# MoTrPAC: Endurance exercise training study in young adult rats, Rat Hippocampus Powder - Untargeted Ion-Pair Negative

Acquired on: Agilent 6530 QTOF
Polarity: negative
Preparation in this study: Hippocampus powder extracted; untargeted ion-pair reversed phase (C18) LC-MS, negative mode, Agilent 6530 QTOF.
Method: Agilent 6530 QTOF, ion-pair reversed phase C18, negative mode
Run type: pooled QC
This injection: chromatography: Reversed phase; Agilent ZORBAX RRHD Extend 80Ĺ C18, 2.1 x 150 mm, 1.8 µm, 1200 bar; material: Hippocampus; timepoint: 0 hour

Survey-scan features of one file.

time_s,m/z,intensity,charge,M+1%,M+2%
840,912.050,7.8e2,-,-,-
840,1134.073,7.7e2,-,-,-
840,1029.028,7.7e2,-,-,-
840,747.046,7.1e2,-,-,-
840,1166.053,5.8e2,-,-,-
841,1173.058,1.2e3,-,-,-
841,1047.047,8.2e2,-,-,-
841,930.069,7.8e2,-,-,-
841,770.043,6.7e2,-,-,-
842,1061.043,1.2e3,-,-,-
842,1191.068,1.2e3,-,-,-
842,1194.075,1.1e3,-,-,-
842,1105.058,1.0e3,-,-,-
842,995.031,9.8e2,-,-,-
842,985.044,9.7e2,-,-,-
842,1071.050,9.6e2,-,-,-
842,866.058,8.9e2,-,-,-
842,1036.070,8.9e2,-,-,-
842,760.032,8.2e2,-,-,-
842,1126.075,8.2e2,-,-,-
842,910.082,8.1e2,-,-,-
842,948.076,7.6e2,-,-,-
842,989.033,7.1e2,-,-,-
842,926.044,7.1e2,1,92,-
842,720.029,7.1e2,-,-,-
842,917.049,6.5e2,-,-,-
843,1163.066,1.7e3,-,-,-
843,1087.049,1.3e3,-,-,-
843,1083.047,1.2e3,-,-,-
843,1065.036,9.4e2,-,-,-
843,818.070,8.6e2,-,-,-
843,772.038,8.6e2,-,-,-
843,1031.055,8.5e2,-,-,-
843,914.075,8.1e2,-,-,-
843,890.058,7.9e2,-,-,-
843,972.058,7.3e2,-,-,-
843,888.050,7.2e2,-,-,-
843,944.040,6.5e2,-,-,-
844,1121.050,1.5e3,1,65,-
844,1145.044,1.2e3,-,-,-
844,1058.067,1.0e3,-,-,-
844,1057.051,9.6e2,-,-,-
844,486.260,8.7e2,-,-,-
844,992.053,8.5e2,-,-,-
844,399.322,7.7e2,-,-,-
844,937.021,7.5e2,-,-,-
844,1034.084,6.7e2,-,-,-
845,1043.044,1.4e3,-,-,-
845,1063.052,1.3e3,-,-,-
845,1047.038,1.1e3,-,-,-
845,1096.081,1.0e3,-,-,-
845,1037.043,1.0e3,-,-,-
845,987.039,9.7e2,-,-,-
845,1192.057,9.6e2,-,-,-
845,1057.037,9.4e2,-,-,-
845,974.075,6.9e2,-,-,-
845,951.011,6.8e2,-,-,-
845,866.095,6.2e2,-,-,-
845,734.995,5.7e2,-,-,-
846,1113.045,1.7e3,-,-,-
846,1195.056,1.6e3,-,-,-
846,1129.052,1.6e3,-,-,-
846,1147.045,1.4e3,-,-,-
846,512.305,1.2e3,-,-,-
846,1198.080,1.0e3,-,-,-
846,988.044,1.0e3,-,-,-
846,1030.068,9.9e2,-,-,-
846,1112.075,9.8e2,-,-,-
846,896.059,9.3e2,-,-,-
846,997.041,8.3e2,-,-,-
846,469.027,6.3e2,-,-,-
847,868.065,2.1e3,-,-,-
847,132.923,1.5e3,-,-,-
847,1193.061,1.4e3,-,-,-
847,1166.075,1.2e3,-,-,-
847,1007.044,1.0e3,-,-,-
847,1158.071,9.8e2,-,-,-
847,1086.062,9.7e2,-,-,-
847,1001.053,8.8e2,-,-,-
847,1042.066,8.7e2,-,-,-
847,872.061,8.2e2,-,-,-
847,491.323,6.6e2,-,-,-
847,863.032,5.9e2,-,-,-
848,1125.050,2.0e3,-,-,-
848,1071.040,1.6e3,-,-,-
848,1091.040,1.6e3,-,-,-
848,1067.039,1.4e3,-,-,-
848,1008.034,1.0e3,-,-,-
848,1010.035,1.0e3,-,-,-
848,1005.034,9.8e2,-,-,-
848,958.061,9.5e2,-,-,-
848,978.053,8.3e2,-,-,-
848,556.282,7.9e2,-,-,-
848,878.042,7.6e2,-,-,-
848,554.004,7.6e2,-,-,-
849,837.023,6.0e2,-,-,-
850,391.288,2.1e3,-,-,-
850,1123.010,2.1e3,-,-,-
850,1055.046,1.6e3,-,-,-
850,1109.044,1.5e3,-,-,-
850,985.023,1.4e3,1,98,-
850,1017.030,1.4e3,-,-,-
850,1120.064,1.4e3,-,-,-
850,1082.065,1.4e3,-,-,-
850,1172.068,1.3e3,-,-,-
850,1085.051,1.3e3,-,-,-
850,1073.046,1.2e3,1,99,-
850,1003.037,1.1e3,-,-,-
850,1048.065,1.1e3,-,-,-
850,570.330,8.6e2,-,-,-
850,949.032,8.3e2,-,-,-
850,472.003,6.9e2,-,-,-
851,1183.060,2.0e3,-,-,-
851,1155.055,1.8e3,-,-,-
851,1151.049,1.7e3,-,-,-
851,1107.044,1.7e3,-,-,-
851,1135.054,1.7e3,1,90,-
851,1169.051,1.6e3,-,-,-
851,1063.040,1.5e3,1,67,-
851,1099.045,1.5e3,-,-,-
851,1093.050,1.4e3,-,-,-
851,959.036,1.4e3,1,66,-
851,1194.056,1.4e3,-,-,-
851,1052.057,1.4e3,-,-,-
851,1111.049,1.3e3,-,-,-
851,1023.042,1.3e3,-,-,-
851,979.044,1.2e3,-,-,-
851,494.333,1.2e3,-,-,-
851,1105.037,1.2e3,-,-,-
851,1030.049,1.1e3,-,-,-
851,1031.033,1.1e3,-,-,-
851,1013.032,1.1e3,-,-,-
851,1070.063,1.0e3,-,-,-
851,402.297,7.4e2,-,-,-
851,1165.922,7.3e2,-,-,-
851,935.038,6.8e2,-,-,-
851,883.025,5.6e2,-,-,-
851,574.307,5.5e2,-,-,-
852,1038.025,2.4e3,-,-,-
852,1185.054,1.9e3,1,67,80
852,1117.056,1.7e3,-,-,-
852,1089.038,1.7e3,-,-,-
852,1141.051,1.7e3,-,-,-
852,1131.047,1.6e3,-,-,-
852,1057.033,1.4e3,-,-,-
852,1053.046,1.3e3,-,-,-
852,1069.044,1.3e3,-,-,-
852,1079.039,1.3e3,-,-,-
852,1059.036,1.2e3,-,-,-
852,1102.066,1.2e3,-,-,-
852,1011.034,1.2e3,-,-,-
852,993.045,1.1e3,-,-,-
852,1152.078,1.1e3,-,-,-
852,919.025,1.0e3,-,-,-
852,1026.050,1.0e3,-,-,-
852,965.030,9.9e2,-,-,-
852,951.025,9.6e2,-,-,-
852,975.041,8.7e2,-,-,-
852,933.032,8.1e2,-,-,-
852,911.028,7.8e2,-,-,-
852,405.302,7.3e2,-,-,-
852,897.018,6.6e2,-,-,-
853,1088.059,1.6e3,-,-,-
853,1100.055,1.6e3,-,-,-
853,1097.046,1.6e3,-,-,-
853,1124.051,1.5e3,-,-,-
853,1167.051,1.5e3,-,-,-
853,1081.042,1.4e3,-,-,-
853,1049.040,1.3e3,-,-,-
853,1086.045,1.3e3,-,-,-
853,1012.051,1.2e3,-,-,-
853,1092.047,1.2e3,-,-,-
853,783.080,1.1e3,-,-,-
853,1034.061,1.1e3,1,93,-
853,994.034,1.0e3,-,-,-
853,141.016,1.0e3,-,-,-
853,553.303,9.2e2,-,-,-
853,945.035,9.2e2,1,89,-
853,971.035,9.2e2,-,-,-
853,869.058,8.6e2,-,-,-
853,918.041,8.4e2,-,-,-
854,571.853,2.4e3,-,-,-
854,1197.051,1.7e3,-,-,-
854,1171.055,1.7e3,-,-,-
854,1178.061,1.6e3,-,-,-
854,1062.038,1.5e3,-,-,-
854,1146.060,1.4e3,-,-,-
854,1180.058,1.4e3,1,118,-
854,997.028,1.3e3,-,-,-
854,954.049,1.2e3,-,-,-
854,1015.035,1.2e3,-,-,-
854,928.044,1.2e3,-,-,-
854,963.013,9.3e2,-,-,-
854,944.032,9.3e2,-,-,-
854,989.026,9.1e2,-,-,-
854,469.285,8.7e2,-,-,-
854,915.025,7.7e2,-,-,-
855,1147.044,1.9e3,-,-,-
855,1133.052,1.8e3,1,104,-
855,1163.047,1.7e3,-,-,-
